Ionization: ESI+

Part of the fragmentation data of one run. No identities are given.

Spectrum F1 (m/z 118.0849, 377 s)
- peak 118.0874 / 100

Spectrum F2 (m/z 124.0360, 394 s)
- peak 80.0488 / 82
- peak 124.0361 / 100

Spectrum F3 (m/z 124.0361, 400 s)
- peak 88.0057 / 21
- peak 113.9567 / 8
- peak 116.9741 / 10
- peak 124.0340 / 100

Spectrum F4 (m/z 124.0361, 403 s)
- peak 115.9647 / 13
- peak 124.0370 / 100

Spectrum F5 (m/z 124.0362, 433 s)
- peak 79.0546 / 30
- peak 124.0329 / 100

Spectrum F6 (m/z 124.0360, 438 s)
- peak 84.0572 / 12
- peak 124.0365 / 100

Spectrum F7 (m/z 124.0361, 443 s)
- peak 115.9626 / 29
- peak 124.0360 / 100

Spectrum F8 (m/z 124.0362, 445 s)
- peak 84.0564 / 58
- peak 89.0034 / 62
- peak 124.0366 / 100

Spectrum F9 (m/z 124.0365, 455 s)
- peak 98.0070 / 31
- peak 124.0353 / 100

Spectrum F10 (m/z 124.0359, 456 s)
- peak 83.0583 / 15
- peak 89.0037 / 18
- peak 97.0085 / 11
- peak 98.0057 / 18
- peak 107.0655 / 18
- peak 124.0354 / 100

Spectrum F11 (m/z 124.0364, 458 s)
- peak 83.0622 / 17
- peak 124.0350 / 100

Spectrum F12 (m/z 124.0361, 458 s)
- peak 83.0617 / 64
- peak 124.0378 / 100

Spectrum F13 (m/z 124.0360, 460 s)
- peak 123.0766 / 5
- peak 123.0966 / 21
- peak 124.0357 / 36
- peak 124.0866 / 100

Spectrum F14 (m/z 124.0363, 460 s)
- peak 115.9677 / 14
- peak 124.0365 / 100

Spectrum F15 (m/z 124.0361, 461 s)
- peak 83.0577 / 17
- peak 124.0344 / 100

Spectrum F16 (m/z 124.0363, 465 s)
- peak 108.0199 / 27
- peak 124.0371 / 100

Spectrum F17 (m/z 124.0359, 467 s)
- peak 83.9410 / 100

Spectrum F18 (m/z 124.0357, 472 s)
- peak 123.0807 / 9
- peak 123.9619 / 5
- peak 124.0148 / 7
- peak 124.0377 / 30
- peak 124.0840 / 100

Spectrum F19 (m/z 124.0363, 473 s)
- peak 83.0597 / 69
- peak 124.0382 / 100

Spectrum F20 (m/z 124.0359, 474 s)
- peak 100.0160 / 100

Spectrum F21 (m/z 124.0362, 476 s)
- peak 123.0538 / 6
- peak 123.0899 / 15
- peak 124.0362 / 19
- peak 124.0858 / 100

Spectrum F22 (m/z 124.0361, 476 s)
- peak 123.0929 / 12
- peak 123.9610 / 3
- peak 124.0331 / 43
- peak 124.0872 / 100

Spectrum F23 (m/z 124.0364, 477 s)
- peak 84.0394 / 42
- peak 124.0383 / 100

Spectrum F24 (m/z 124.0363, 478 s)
- peak 123.0866 / 20
- peak 123.1173 / 4
- peak 124.0353 / 28
- peak 124.0869 / 100

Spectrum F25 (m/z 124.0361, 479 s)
- peak 123.0916 / 11
- peak 123.9630 / 4
- peak 124.0357 / 34
- peak 124.0851 / 100

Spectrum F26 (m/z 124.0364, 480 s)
- peak 97.9567 / 13
- peak 124.0359 / 100

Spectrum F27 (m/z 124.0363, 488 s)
- peak 84.0448 / 52
- peak 124.0368 / 100

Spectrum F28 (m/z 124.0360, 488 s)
- peak 88.0020 / 33
- peak 97.0169 / 29
- peak 124.0382 / 100

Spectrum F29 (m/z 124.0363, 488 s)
- peak 123.0531 / 3
- peak 123.0755 / 7
- peak 123.0899 / 12
- peak 124.0372 / 21
- peak 124.0859 / 100

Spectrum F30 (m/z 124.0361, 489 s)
- peak 123.0724 / 4
- peak 123.0891 / 13
- peak 123.9643 / 2
- peak 124.0350 / 37
- peak 124.0858 / 100

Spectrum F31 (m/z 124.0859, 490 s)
- peak 81.0670 / 6
- peak 83.0593 / 9
- peak 124.0853 / 100

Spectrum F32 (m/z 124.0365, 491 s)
- peak 83.0581 / 16
- peak 124.0350 / 100

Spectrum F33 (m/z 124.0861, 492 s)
- peak 84.0561 / 2
- peak 124.0863 / 100

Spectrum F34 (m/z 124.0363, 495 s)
- peak 83.0612 / 47
- peak 124.0348 / 100

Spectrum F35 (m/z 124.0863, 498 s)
- peak 83.0610 / 5
- peak 124.0859 / 100

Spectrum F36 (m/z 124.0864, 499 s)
- peak 83.0604 / 4
- peak 124.0858 / 100

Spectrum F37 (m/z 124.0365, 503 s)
- peak 84.0416 / 31
- peak 124.0354 / 100

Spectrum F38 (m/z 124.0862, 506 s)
- peak 83.0576 / 10
- peak 124.0853 / 100

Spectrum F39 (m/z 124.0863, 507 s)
- peak 90.9486 / 2
- peak 124.0867 / 100

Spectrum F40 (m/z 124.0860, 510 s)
- peak 83.0605 / 4
- peak 124.0869 / 100

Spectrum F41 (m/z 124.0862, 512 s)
- peak 97.0768 / 5
- peak 124.0855 / 100

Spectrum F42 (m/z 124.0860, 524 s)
- peak 83.0619 / 2
- peak 120.9752 / 2
- peak 124.0862 / 100

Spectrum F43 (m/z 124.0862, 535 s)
- peak 83.0599 / 10
- peak 124.0865 / 100

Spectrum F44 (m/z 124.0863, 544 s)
- peak 83.0607 / 4
- peak 124.0868 / 100

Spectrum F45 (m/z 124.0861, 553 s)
- peak 83.0547 / 3
- peak 124.0857 / 100

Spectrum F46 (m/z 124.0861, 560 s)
- peak 84.0423 / 4
- peak 124.0857 / 100

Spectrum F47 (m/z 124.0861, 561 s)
- peak 123.0879 / 10
- peak 123.9528 / 4
- peak 124.0367 / 14
- peak 124.0866 / 100

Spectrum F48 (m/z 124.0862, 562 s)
- peak 83.0602 / 5
- peak 124.0860 / 100

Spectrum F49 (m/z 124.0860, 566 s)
- peak 83.0593 / 2
- peak 124.0861 / 100

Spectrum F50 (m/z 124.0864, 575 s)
- peak 123.0814 / 17
- peak 124.0354 / 7
- peak 124.0865 / 100

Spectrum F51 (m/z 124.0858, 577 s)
- peak 81.0703 / 2
- peak 124.0860 / 100

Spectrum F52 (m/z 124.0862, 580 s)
- peak 83.0619 / 3
- peak 124.0859 / 100

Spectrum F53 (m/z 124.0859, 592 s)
- peak 121.9626 / 3
- peak 124.0859 / 100

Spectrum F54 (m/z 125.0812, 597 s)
- peak 83.0584 / 5
- peak 84.0473 / 6
- peak 125.0802 / 100

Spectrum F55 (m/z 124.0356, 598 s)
- peak 83.0606 / 44
- peak 85.0388 / 24
- peak 107.0564 / 34
- peak 124.0363 / 100
